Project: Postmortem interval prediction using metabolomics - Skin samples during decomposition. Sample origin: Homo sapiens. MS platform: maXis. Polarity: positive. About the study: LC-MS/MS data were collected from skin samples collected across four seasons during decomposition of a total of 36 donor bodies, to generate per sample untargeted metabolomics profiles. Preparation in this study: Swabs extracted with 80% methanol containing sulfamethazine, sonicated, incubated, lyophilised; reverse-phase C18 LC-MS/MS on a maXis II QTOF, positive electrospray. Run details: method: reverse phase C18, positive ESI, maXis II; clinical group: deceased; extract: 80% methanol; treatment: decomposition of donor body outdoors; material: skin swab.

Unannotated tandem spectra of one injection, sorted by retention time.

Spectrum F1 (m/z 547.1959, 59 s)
│ M/Z │ Relative │
│ 337.1044 │ 100 │
│ 338.1038 │ 43 │
│ 233.0817 │ 16 │
│ 133.9681 │ 7 │
│ 283.0123 │ 7 │
│ 132.1623 │ 6 │
│ 526.9719 │ 5 │
│ 309.0594 │ 5 │
│ 305.2335 │ 5 │
│ 413.2696 │ 5 │
│ 234.0863 │ 5 │
│ 405.1533 │ 5 │
│ 264.0594 │ 4 │
│ 417.1922 │ 4 │
│ 333.1700 │ 4 │

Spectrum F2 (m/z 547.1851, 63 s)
│ M/Z │ Relative │
│ 337.0951 │ 100 │
│ 337.0589 │ 29 │
│ 338.1114 │ 20 │
│ 233.0621 │ 17 │
│ 336.9265 │ 10 │
│ 316.9952 │ 10 │
│ 156.0643 │ 9 │
│ 338.0744 │ 9 │
│ 261.1067 │ 8 │
│ 286.0664 │ 7 │
│ 365.1279 │ 7 │
│ 357.1039 │ 7 │
│ 299.1071 │ 6 │
│ 221.0561 │ 6 │
│ 201.0558 │ 6 │
│ 235.0804 │ 6 │
│ 205.0858 │ 6 │
│ 244.0622 │ 6 │

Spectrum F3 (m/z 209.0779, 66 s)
│ M/Z │ Relative │
│ 191.0213 │ 100 │
│ 149.0575 │ 76 │
│ 205.7739 │ 47 │

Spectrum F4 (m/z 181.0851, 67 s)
│ M/Z │ Relative │
│ 159.9693 │ 100 │
│ 125.0707 │ 19 │
│ 157.9721 │ 17 │
│ 95.0873 │ 12 │

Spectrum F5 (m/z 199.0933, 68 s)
│ M/Z │ Relative │
│ 199.0968 │ 100 │
│ 144.9335 │ 15 │
│ 163.0690 │ 14 │

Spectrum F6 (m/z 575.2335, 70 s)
│ M/Z │ Relative │
│ 365.1420 │ 100 │
│ 337.1058 │ 68 │
│ 261.1112 │ 27 │
│ 262.1131 │ 27 │
│ 366.0958 │ 22 │
│ 338.1175 │ 20 │
│ 239.9947 │ 18 │
│ 193.0128 │ 17 │
│ 427.0721 │ 16 │
│ 281.0493 │ 16 │
│ 232.8239 │ 15 │
│ 259.0706 │ 15 │
│ 233.0739 │ 13 │
│ 366.1371 │ 12 │
│ 367.1383 │ 12 │
│ 339.2310 │ 12 │
│ 413.1334 │ 11 │
│ 339.0853 │ 11 │

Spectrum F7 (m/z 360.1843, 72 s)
│ M/Z │ Relative │
│ 163.0765 │ 100 │
│ 105.0376 │ 30 │
│ 195.1092 │ 11 │
│ 164.0772 │ 9 │
│ 322.2338 │ 8 │
│ 316.1142 │ 8 │

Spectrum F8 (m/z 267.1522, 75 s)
│ M/Z │ Relative │
│ 267.1559 │ 100 │
│ 109.1012 │ 21 │
│ 211.0856 │ 16 │
│ 183.0869 │ 15 │
│ 197.0040 │ 12 │
│ 265.2299 │ 12 │
│ 178.1637 │ 11 │
│ 227.2374 │ 4 │

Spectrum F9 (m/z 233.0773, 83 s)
│ M/Z │ Relative │
│ 233.0749 │ 100 │
│ 217.1504 │ 12 │
│ 190.1308 │ 10 │
│ 215.0969 │ 6 │

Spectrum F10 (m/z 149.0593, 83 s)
│ M/Z │ Relative │
│ 149.0606 │ 100 │
│ 105.0251 │ 15 │

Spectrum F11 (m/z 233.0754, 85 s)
│ M/Z │ Relative │
│ 233.0753 │ 100 │
│ 197.1089 │ 7 │
│ 174.2002 │ 5 │

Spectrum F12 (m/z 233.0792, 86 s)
│ M/Z │ Relative │
│ 233.0756 │ 100 │
│ 125.0953 │ 11 │
│ 173.0422 │ 9 │

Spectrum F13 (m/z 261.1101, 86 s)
│ M/Z │ Relative │
│ 243.0234 │ 100 │
│ 143.1111 │ 96 │
│ 171.0811 │ 84 │
│ 180.0873 │ 82 │
│ 121.0660 │ 75 │
│ 139.0986 │ 74 │
│ 197.0626 │ 65 │
│ 107.0838 │ 56 │
│ 203.0576 │ 53 │
│ 207.1384 │ 52 │
│ 217.0786 │ 51 │
│ 259.0209 │ 43 │
│ 180.9455 │ 27 │

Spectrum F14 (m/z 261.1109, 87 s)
│ M/Z │ Relative │
│ 261.1088 │ 100 │
│ 143.1091 │ 25 │
│ 179.1119 │ 16 │
│ 125.0624 │ 12 │
│ 181.0529 │ 12 │
│ 227.1556 │ 11 │
│ 259.2563 │ 8 │
│ 197.0174 │ 8 │
│ 225.1410 │ 8 │
│ 125.0958 │ 3 │

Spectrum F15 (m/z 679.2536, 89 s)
│ M/Z │ Relative │
│ 365.1373 │ 100 │
│ 337.1037 │ 44 │
│ 366.1403 │ 21 │
│ 338.1098 │ 12 │
│ 366.0916 │ 7 │
│ 243.0976 │ 4 │

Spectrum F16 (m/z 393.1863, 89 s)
│ M/Z │ Relative │
│ 233.0757 │ 100 │
│ 234.0708 │ 32 │
│ 221.1879 │ 14 │
│ 183.1089 │ 11 │
│ 225.0853 │ 11 │
│ 221.0820 │ 10 │
│ 347.1600 │ 10 │
│ 133.0815 │ 10 │
│ 231.0866 │ 10 │
│ 376.1282 │ 9 │
│ 233.1227 │ 8 │
│ 233.0166 │ 7 │
│ 253.0436 │ 7 │
│ 181.0780 │ 5 │
│ 271.0085 │ 5 │
│ 237.1910 │ 4 │

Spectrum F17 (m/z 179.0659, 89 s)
│ M/Z │ Relative │
│ 179.0688 │ 100 │
│ 116.4322 │ 20 │

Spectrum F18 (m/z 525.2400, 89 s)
│ M/Z │ Relative │
│ 365.1397 │ 100 │
│ 366.1485 │ 27 │
│ 337.0906 │ 23 │
│ 337.1120 │ 19 │
│ 338.1081 │ 18 │
│ 164.9222 │ 10 │
│ 311.2219 │ 10 │
│ 395.1991 │ 10 │
│ 183.1031 │ 8 │
│ 399.1571 │ 8 │
│ 342.1146 │ 7 │
│ 509.2482 │ 7 │
│ 457.1073 │ 6 │
│ 367.1282 │ 6 │
│ 364.9843 │ 6 │
│ 365.0407 │ 5 │
│ 503.2371 │ 5 │
│ 371.1364 │ 5 │

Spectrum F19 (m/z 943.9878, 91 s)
│ M/Z │ Relative │
│ 944.0000 │ 100 │
│ 337.1250 │ 9 │
│ 424.9099 │ 8 │
│ 769.8827 │ 8 │
│ 361.0120 │ 8 │
│ 399.1269 │ 8 │
│ 337.0936 │ 7 │
│ 753.1705 │ 7 │
│ 311.1292 │ 6 │
│ 548.9500 │ 6 │
│ 921.4057 │ 6 │
│ 690.0780 │ 5 │
│ 532.0660 │ 4 │
│ 658.9175 │ 4 │
│ 399.0557 │ 4 │
│ 509.9009 │ 3 │
│ 782.2390 │ 3 │
│ 445.1802 │ 3 │

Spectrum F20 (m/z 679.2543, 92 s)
│ M/Z │ Relative │
│ 365.1364 │ 100 │
│ 337.1099 │ 60 │
│ 366.1383 │ 23 │
│ 338.1211 │ 14 │
│ 365.0858 │ 14 │
│ 367.1443 │ 8 │
│ 337.0388 │ 8 │
│ 337.3292 │ 6 │
│ 366.0945 │ 5 │
│ 163.0759 │ 5 │
│ 225.0937 │ 5 │
│ 184.0101 │ 5 │
│ 338.0625 │ 4 │
│ 257.0789 │ 4 │
│ 366.2372 │ 4 │
│ 559.2264 │ 4 │

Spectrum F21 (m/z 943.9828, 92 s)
│ M/Z │ Relative │
│ 943.9917 │ 100 │
│ 403.0531 │ 11 │
│ 600.9566 │ 10 │
│ 337.0237 │ 10 │
│ 521.0865 │ 9 │
│ 225.0894 │ 9 │
│ 245.9562 │ 7 │
│ 611.2762 │ 7 │
│ 753.1882 │ 6 │
│ 677.9518 │ 6 │
│ 599.9817 │ 6 │
│ 366.1163 │ 4 │

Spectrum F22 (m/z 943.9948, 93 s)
│ M/Z │ Relative │
│ 944.0026 │ 100 │
│ 831.0731 │ 12 │
│ 663.4102 │ 11 │
│ 280.9561 │ 10 │
│ 429.3724 │ 8 │
│ 426.8916 │ 7 │
│ 339.2262 │ 7 │
│ 481.1459 │ 6 │
│ 365.1389 │ 6 │
│ 677.7949 │ 6 │
│ 629.8732 │ 6 │
│ 543.9297 │ 5 │
│ 598.1738 │ 4 │
│ 662.3096 │ 4 │
│ 817.9978 │ 4 │
│ 425.4707 │ 2 │

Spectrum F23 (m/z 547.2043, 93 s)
│ M/Z │ Relative │
│ 337.1035 │ 100 │
│ 338.0983 │ 43 │
│ 336.9829 │ 17 │
│ 385.1484 │ 16 │
│ 233.0623 │ 13 │
│ 247.9520 │ 12 │
│ 115.9645 │ 11 │
│ 209.0114 │ 10 │
│ 431.1062 │ 10 │
│ 208.1405 │ 9 │
│ 150.0636 │ 8 │
│ 371.0440 │ 7 │
│ 426.9973 │ 5 │

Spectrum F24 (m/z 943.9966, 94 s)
│ M/Z │ Relative │
│ 943.9949 │ 100 │
│ 368.4483 │ 17 │
│ 376.1383 │ 12 │
│ 302.9682 │ 12 │
│ 335.0953 │ 10 │
│ 552.9991 │ 10 │
│ 369.1179 │ 9 │
│ 503.9068 │ 9 │
│ 500.2952 │ 7 │
│ 786.2659 │ 7 │
│ 901.9963 │ 6 │
│ 785.1442 │ 4 │

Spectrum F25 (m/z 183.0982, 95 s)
│ M/Z │ Relative │
│ 183.0994 │ 100 │
│ 95.0555 │ 5 │
│ 159.9751 │ 3 │
│ 109.0703 │ 2 │
│ 180.0169 │ 2 │
│ 165.0802 │ 2 │
│ 178.9663 │ 2 │

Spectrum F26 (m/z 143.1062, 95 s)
│ M/Z │ Relative │
│ 143.1047 │ 100 │
│ 125.0953 │ 35 │
│ 97.0661 │ 17 │
│ 125.0740 │ 17 │
│ 90.9408 │ 14 │
│ 102.9736 │ 13 │
│ 126.0818 │ 10 │
│ 107.0853 │ 9 │

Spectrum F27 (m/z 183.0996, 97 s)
│ M/Z │ Relative │
│ 183.0980 │ 100 │
│ 119.0879 │ 6 │
│ 93.0757 │ 6 │
│ 159.9636 │ 5 │
│ 85.0628 │ 5 │
│ 165.0884 │ 5 │
│ 177.9838 │ 4 │
│ 178.9853 │ 4 │
│ 113.9610 │ 3 │
│ 176.9857 │ 3 │
│ 119.9631 │ 3 │
│ 141.9579 │ 2 │

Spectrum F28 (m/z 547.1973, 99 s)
│ M/Z │ Relative │
│ 337.1021 │ 100 │
│ 338.1041 │ 20 │
│ 233.0775 │ 19 │
│ 204.0265 │ 15 │
│ 407.0592 │ 11 │
│ 327.0646 │ 10 │
│ 337.0140 │ 10 │
│ 407.0844 │ 10 │
│ 147.0784 │ 8 │
│ 255.0398 │ 8 │
│ 193.9610 │ 8 │
│ 339.0218 │ 8 │
│ 389.0244 │ 7 │
│ 371.1823 │ 7 │
│ 234.0751 │ 7 │
│ 370.0870 │ 7 │
│ 359.0029 │ 7 │
│ 339.2241 │ 7 │

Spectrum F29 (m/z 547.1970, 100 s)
│ M/Z │ Relative │
│ 337.1034 │ 100 │
│ 338.1120 │ 27 │
│ 233.0447 │ 19 │
│ 233.0807 │ 14 │
│ 295.1721 │ 11 │
│ 338.0618 │ 10 │
│ 365.1059 │ 9 │
│ 303.1102 │ 9 │
│ 149.0590 │ 8 │
│ 200.9944 │ 7 │
│ 409.0547 │ 7 │
│ 263.0165 │ 7 │
│ 405.0820 │ 6 │
│ 336.9333 │ 6 │
│ 408.0443 │ 6 │
│ 307.0547 │ 6 │
│ 540.1097 │ 6 │
│ 227.0532 │ 6 │

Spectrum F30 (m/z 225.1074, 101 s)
│ M/Z │ Relative │
│ 225.1068 │ 100 │
│ 190.9503 │ 20 │
│ 209.0628 │ 15 │
│ 201.0087 │ 10 │
│ 105.0598 │ 7 │

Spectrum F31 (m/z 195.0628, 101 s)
│ M/Z │ Relative │
│ 195.0606 │ 100 │
│ 177.0591 │ 28 │
│ 105.0709 │ 20 │
│ 151.0244 │ 20 │
│ 149.9519 │ 19 │

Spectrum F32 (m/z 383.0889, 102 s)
│ M/Z │ Relative │
│ 383.0864 │ 100 │
│ 225.1093 │ 72 │
│ 223.0962 │ 36 │
│ 313.2078 │ 34 │
│ 224.0963 │ 31 │
│ 181.0457 │ 26 │
│ 223.1177 │ 26 │
│ 99.1093 │ 24 │
│ 185.0297 │ 24 │
│ 381.0853 │ 23 │
│ 255.0484 │ 22 │
│ 381.2167 │ 22 │
│ 314.2080 │ 22 │
│ 211.0940 │ 22 │
│ 339.2212 │ 19 │
│ 200.0368 │ 16 │
│ 259.0392 │ 13 │
│ 167.0041 │ 12 │

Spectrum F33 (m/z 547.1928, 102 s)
│ M/Z │ Relative │
│ 337.1004 │ 100 │
│ 338.1052 │ 21 │
│ 233.0721 │ 17 │
│ 338.0818 │ 8 │
│ 234.0815 │ 8 │
│ 265.0348 │ 6 │
│ 338.0201 │ 6 │
│ 283.0312 │ 6 │
│ 220.0409 │ 6 │
│ 338.0608 │ 5 │
│ 182.0895 │ 5 │
│ 194.9352 │ 5 │
│ 335.1928 │ 5 │
│ 371.0933 │ 5 │
│ 292.9913 │ 5 │
│ 447.1296 │ 4 │

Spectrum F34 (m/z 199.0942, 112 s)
│ M/Z │ Relative │
│ 199.0903 │ 100 │
│ 181.0763 │ 19 │
│ 141.0484 │ 13 │
│ 153.0956 │ 13 │
│ 155.1119 │ 13 │
│ 97.9892 │ 12 │
│ 183.1061 │ 12 │
│ 135.0860 │ 11 │
│ 182.0686 │ 9 │
│ 194.9920 │ 8 │
│ 85.0711 │ 5 │
│ 98.0723 │ 3 │

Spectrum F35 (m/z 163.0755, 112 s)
│ M/Z │ Relative │
│ 163.0718 │ 100 │
│ 123.0491 │ 26 │
│ 105.0354 │ 17 │
│ 105.0211 │ 15 │

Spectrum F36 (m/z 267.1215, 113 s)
│ M/Z │ Relative │
│ 267.1179 │ 100 │
│ 165.0543 │ 27 │
│ 250.1471 │ 19 │
│ 265.0967 │ 18 │
│ 177.0343 │ 17 │
│ 221.0091 │ 16 │
│ 227.0256 │ 15 │
│ 92.8878 │ 15 │
│ 248.0201 │ 14 │

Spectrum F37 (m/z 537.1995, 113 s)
│ M/Z │ Relative │
│ 337.1014 │ 100 │
│ 338.1015 │ 20 │
│ 225.1117 │ 13 │
│ 535.1717 │ 10 │
│ 223.0961 │ 10 │
│ 339.1149 │ 7 │
│ 199.0654 │ 4 │

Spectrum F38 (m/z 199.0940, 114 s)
│ M/Z │ Relative │
│ 181.0901 │ 100 │
│ 93.0664 │ 60 │
│ 121.0535 │ 52 │
│ 166.0635 │ 48 │
│ 97.0517 │ 44 │
│ 181.0366 │ 35 │
│ 153.0878 │ 32 │
│ 183.1097 │ 32 │
│ 91.0588 │ 28 │

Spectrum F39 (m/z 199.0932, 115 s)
│ M/Z │ Relative │
│ 199.0926 │ 100 │
│ 183.0967 │ 16 │
│ 93.0678 │ 7 │
│ 95.0762 │ 6 │
│ 165.0966 │ 3 │

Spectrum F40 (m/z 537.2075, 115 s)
│ M/Z │ Relative │
│ 337.1033 │ 100 │
│ 225.1063 │ 17 │
│ 338.1098 │ 14 │
│ 223.0928 │ 7 │

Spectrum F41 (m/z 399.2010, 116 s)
│ M/Z │ Relative │
│ 223.0925 │ 100 │
│ 199.0972 │ 39 │
│ 225.1043 │ 18 │
│ 221.0770 │ 11 │
│ 365.0501 │ 8 │
│ 224.0818 │ 8 │
│ 243.0672 │ 7 │
│ 193.0790 │ 6 │
│ 241.1122 │ 6 │
│ 98.9764 │ 5 │
│ 200.0857 │ 5 │
│ 146.9043 │ 4 │
│ 313.0928 │ 4 │
│ 197.0666 │ 4 │
│ 233.0684 │ 4 │
│ 290.9926 │ 4 │

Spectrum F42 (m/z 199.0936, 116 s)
│ M/Z │ Relative │
│ 199.0927 │ 100 │
│ 183.1012 │ 20 │
│ 181.0861 │ 13 │
│ 183.0633 │ 9 │
│ 135.1193 │ 8 │
│ 165.0766 │ 7 │
│ 182.0924 │ 6 │
│ 125.1077 │ 6 │
│ 147.0845 │ 6 │
│ 92.0610 │ 6 │
│ 117.0752 │ 5 │
│ 97.0685 │ 5 │
│ 127.0816 │ 5 │
│ 139.0801 │ 5 │
│ 127.0648 │ 5 │
│ 183.2253 │ 3 │

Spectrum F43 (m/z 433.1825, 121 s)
│ M/Z │ Relative │
│ 233.0793 │ 100 │
│ 225.1054 │ 13 │
│ 223.0873 │ 11 │
│ 271.1283 │ 8 │
│ 291.0275 │ 8 │
│ 235.0656 │ 8 │
│ 234.0656 │ 7 │
│ 391.0713 │ 7 │
│ 425.1461 │ 7 │
│ 344.9955 │ 7 │
│ 431.1980 │ 7 │
│ 194.9609 │ 7 │
│ 197.0641 │ 7 │
│ 231.1201 │ 7 │
│ 267.1313 │ 6 │
│ 203.1106 │ 6 │
│ 253.1349 │ 6 │
│ 358.0548 │ 6 │

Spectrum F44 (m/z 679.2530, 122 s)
│ M/Z │ Relative │
│ 365.1351 │ 100 │
│ 337.1028 │ 41 │
│ 366.1377 │ 18 │
│ 338.1082 │ 9 │

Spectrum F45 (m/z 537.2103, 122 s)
│ M/Z │ Relative │
│ 337.1033 │ 100 │
│ 338.1019 │ 27 │
│ 303.0813 │ 10 │
│ 291.0883 │ 9 │
│ 339.1128 │ 8 │
│ 435.1475 │ 8 │
│ 337.0526 │ 8 │
│ 365.1342 │ 7 │
│ 339.1458 │ 5 │

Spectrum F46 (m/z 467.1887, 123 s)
│ M/Z │ Relative │
│ 467.1924 │ 100 │
│ 267.1172 │ 8 │
│ 253.1086 │ 7 │
│ 205.0493 │ 7 │
│ 267.1561 │ 6 │
│ 225.0665 │ 6 │
│ 331.0138 │ 5 │
│ 449.1912 │ 5 │
│ 289.0786 │ 5 │
│ 317.1113 │ 5 │
│ 253.0490 │ 4 │
│ 451.1673 │ 4 │
│ 245.1191 │ 4 │
│ 291.0794 │ 4 │
│ 257.1423 │ 4 │
│ 194.9496 │ 4 │
│ 233.0714 │ 4 │
│ 337.0980 │ 4 │

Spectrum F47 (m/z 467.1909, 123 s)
│ M/Z │ Relative │
│ 467.1901 │ 100 │
│ 303.1162 │ 8 │
│ 219.0608 │ 6 │
│ 449.1953 │ 6 │
│ 287.1306 │ 6 │
│ 293.0771 │ 6 │
│ 225.0722 │ 5 │
│ 259.1022 │ 5 │
│ 239.0918 │ 5 │
│ 291.1276 │ 5 │
│ 285.1429 │ 4 │
│ 181.0479 │ 4 │
│ 251.0959 │ 4 │
│ 321.1089 │ 4 │
│ 343.1789 │ 4 │
│ 169.0344 │ 4 │
│ 257.1322 │ 4 │
│ 291.0322 │ 4 │

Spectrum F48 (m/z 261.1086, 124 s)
│ M/Z │ Relative │
│ 261.1053 │ 100 │
│ 192.0836 │ 17 │
│ 242.1202 │ 14 │
│ 227.0927 │ 13 │
│ 243.1180 │ 11 │
│ 219.0598 │ 10 │
│ 209.1290 │ 10 │
│ 171.0735 │ 9 │
│ 155.0920 │ 8 │
│ 203.0436 │ 7 │
│ 242.1545 │ 7 │
│ 236.9887 │ 3 │

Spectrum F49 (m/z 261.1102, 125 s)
│ M/Z │ Relative │
│ 221.0720 │ 100 │
│ 135.0739 │ 68 │
│ 137.0623 │ 65 │
│ 237.9933 │ 64 │
│ 163.0208 │ 61 │
│ 191.0278 │ 60 │
│ 225.1545 │ 53 │
│ 219.0535 │ 42 │
│ 97.0343 │ 38 │
│ 179.1120 │ 38 │
│ 216.1172 │ 32 │
│ 143.1342 │ 19 │

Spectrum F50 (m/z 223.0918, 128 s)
│ M/Z │ Relative │
│ 223.0906 │ 100 │
│ 176.0720 │ 9 │
│ 165.0208 │ 6 │
│ 105.0228 │ 6 │

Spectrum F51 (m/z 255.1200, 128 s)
│ M/Z │ Relative │
│ 219.2024 │ 100 │
│ 239.1264 │ 87 │
│ 127.0740 │ 79 │
│ 109.0631 │ 74 │
│ 221.1583 │ 70 │
│ 194.0893 │ 67 │
│ 183.0662 │ 65 │
│ 103.0680 │ 64 │
│ 161.0614 │ 64 │
│ 237.2266 │ 63 │
│ 214.0559 │ 62 │
│ 177.0471 │ 60 │
│ 237.1157 │ 58 │
│ 181.1260 │ 57 │
│ 125.1013 │ 56 │
│ 233.0919 │ 55 │
│ 238.0809 │ 51 │
│ 247.0785 │ 51 │

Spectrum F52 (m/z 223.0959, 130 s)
│ M/Z │ Relative │
│ 223.0935 │ 100 │
│ 165.0742 │ 17 │
│ 205.0806 │ 17 │
│ 189.0580 │ 16 │
│ 128.9860 │ 15 │
│ 185.0688 │ 14 │
│ 191.0326 │ 13 │
│ 180.1056 │ 12 │
│ 189.1232 │ 9 │
│ 217.1080 │ 9 │
│ 166.0860 │ 6 │

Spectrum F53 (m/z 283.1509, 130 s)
│ M/Z │ Relative │
│ 283.1537 │ 100 │
│ 247.2111 │ 27 │
│ 168.1531 │ 17 │
│ 77.0402 │ 16 │
│ 107.0897 │ 14 │
│ 177.1671 │ 14 │
│ 190.1241 │ 14 │
│ 265.2556 │ 14 │
│ 122.0979 │ 13 │
│ 123.1206 │ 13 │
│ 159.0805 │ 13 │
│ 183.1095 │ 13 │
│ 267.1555 │ 12 │
│ 167.1384 │ 11 │
│ 83.0905 │ 11 │
│ 149.1347 │ 11 │
│ 177.0067 │ 10 │
│ 195.1660 │ 10 │

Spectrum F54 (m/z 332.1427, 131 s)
│ M/Z │ Relative │
│ 149.0617 │ 100 │
│ 167.0686 │ 23 │
│ 315.1270 │ 18 │
│ 163.0235 │ 12 │
│ 137.0576 │ 12 │
│ 109.0696 │ 11 │
│ 330.2431 │ 10 │
│ 105.0313 │ 9 │
│ 219.1400 │ 9 │
│ 123.0508 │ 9 │
│ 161.1038 │ 8 │
│ 313.0690 │ 8 │
│ 150.0520 │ 8 │
│ 173.1088 │ 8 │
│ 250.0412 │ 8 │
│ 281.1689 │ 8 │
│ 163.1083 │ 7 │
│ 301.0607 │ 7 │

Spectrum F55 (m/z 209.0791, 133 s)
│ M/Z │ Relative │
│ 209.0779 │ 100 │
│ 149.0605 │ 12 │
│ 194.0562 │ 8 │
│ 179.0821 │ 5 │
│ 95.0892 │ 5 │
│ 162.0298 │ 5 │
│ 163.0360 │ 5 │
│ 194.0227 │ 5 │
│ 139.9948 │ 3 │
│ 191.1067 │ 3 │
│ 105.0219 │ 3 │
│ 192.1482 │ 2 │

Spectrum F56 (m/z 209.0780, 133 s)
│ M/Z │ Relative │
│ 209.0762 │ 100 │
│ 194.0560 │ 13 │
│ 193.0891 │ 10 │
│ 149.0577 │ 7 │
│ 147.0607 │ 6 │
│ 167.0990 │ 6 │
│ 165.0838 │ 4 │
│ 178.0607 │ 4 │
│ 163.0762 │ 4 │
│ 192.0922 │ 3 │
│ 166.0611 │ 3 │
│ 191.0594 │ 1 │

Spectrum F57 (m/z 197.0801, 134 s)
│ M/Z │ Relative │
│ 197.0781 │ 100 │
│ 179.0658 │ 29 │
│ 181.0814 │ 28 │
│ 151.0292 │ 26 │
│ 182.0547 │ 16 │
│ 125.0553 │ 16 │
│ 179.0329 │ 12 │
│ 151.0755 │ 10 │
│ 169.0089 │ 7 │
│ 163.1077 │ 7 │
│ 110.0406 │ 7 │
│ 165.0505 │ 6 │
│ 163.0349 │ 6 │
│ 108.0334 │ 6 │
│ 124.1496 │ 5 │
│ 179.1093 │ 5 │
│ 163.0619 │ 4 │
│ 149.0610 │ 4 │

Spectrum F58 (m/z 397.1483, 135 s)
│ M/Z │ Relative │
│ 209.0782 │ 100 │
│ 397.1489 │ 52 │
│ 395.2060 │ 13 │
│ 208.9733 │ 13 │
│ 286.0930 │ 13 │
│ 185.0740 │ 12 │
│ 315.0475 │ 11 │
│ 185.0427 │ 10 │
│ 199.0756 │ 10 │
│ 85.0507 │ 10 │
│ 207.0540 │ 10 │
│ 229.0881 │ 10 │
│ 379.1225 │ 9 │
│ 395.1618 │ 9 │
│ 378.0916 │ 8 │
│ 149.0575 │ 8 │
│ 213.1180 │ 8 │
│ 337.0872 │ 8 │

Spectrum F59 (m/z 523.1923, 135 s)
│ M/Z │ Relative │
│ 337.1058 │ 100 │
│ 209.0810 │ 11 │
│ 338.1090 │ 11 │
│ 339.1146 │ 9 │
│ 251.1285 │ 8 │
│ 337.0133 │ 7 │
│ 338.0653 │ 6 │
│ 339.1570 │ 6 │
│ 281.1400 │ 5 │

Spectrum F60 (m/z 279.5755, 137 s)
│ M/Z │ Relative │
│ 223.0996 │ 100 │
│ 184.0678 │ 75 │
│ 261.1395 │ 70 │
│ 221.0526 │ 56 │
│ 207.1170 │ 53 │
│ 95.0778 │ 52 │
│ 170.9901 │ 50 │
│ 148.0511 │ 49 │
│ 159.0660 │ 49 │
│ 186.0558 │ 48 │
│ 173.0533 │ 47 │
│ 148.9800 │ 46 │
│ 203.0569 │ 46 │
│ 130.0629 │ 44 │
│ 263.0908 │ 44 │
│ 204.9858 │ 42 │
│ 192.1079 │ 41 │
│ 238.1151 │ 40 │
